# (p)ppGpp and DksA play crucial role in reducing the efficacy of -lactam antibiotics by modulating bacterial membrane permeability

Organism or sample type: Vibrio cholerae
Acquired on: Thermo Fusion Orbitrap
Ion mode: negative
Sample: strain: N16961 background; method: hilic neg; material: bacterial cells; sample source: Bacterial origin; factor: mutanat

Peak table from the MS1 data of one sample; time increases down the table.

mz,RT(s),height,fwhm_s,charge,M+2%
690.5254,1293,5.5e3,11,-,-
111.0198,1295,3.8e4,69,-,-
470.6093,1295,1.6e4,101,-,-
472.6066,1295,1.3e4,112,-,-
474.6041,1295,7.7e3,101,-,-
542.5448,1295,5.7e3,73,-,-
498.6307,1295,5.1e3,18,-,-
194.9059,1296,6.0e3,16,-,-
178.8425,1296,4.9e3,7,-,-
134.8945,1298,3.5e4,55,-,-
108.0215,1298,6.8e3,39,-,-
588.5254,1298,6.0e3,53,-,-
134.9444,1298,5.6e3,34,-,-
450.6170,1298,5.5e3,28,-,-
142.0508,1298,5.1e3,51,-,-
518.6149,1298,5.0e3,28,-,-
398.6740,1300,1.3e4,78,-,-
466.8130,1300,4.9e3,12,-,-
169.8770,1302,7.7e3,21,-,-
664.4554,1302,5.8e3,51,-,-
206.1632,1302,5.3e3,30,-,-
400.6716,1302,5.0e3,35,-,-
352.2132,1302,4.7e3,23,-,-
362.7368,1302,4.7e3,21,-,-
384.7839,1302,4.5e3,23,-,-
280.8876,1303,9.7e3,62,-,-
456.6325,1303,9.6e3,98,-,-
586.5294,1303,4.6e3,23,-,-
602.5016,1305,7.6e3,92,-,-
538.5259,1307,1.1e4,78,-,-
570.5838,1307,9.1e3,66,-,-
606.4956,1307,6.8e3,94,-,-
658.4663,1307,6.7e3,99,-,-
554.6101,1307,6.6e3,119,-,-
466.5917,1307,6.0e3,12,-,-
97.0405,1307,5.0e3,62,-,-
406.7446,1307,4.6e3,11,-,-
544.5996,1309,5.1e3,12,-,-
154.9472,1309,4.9e3,43,-,-
770.3342,1311,5.7e3,23,-,-
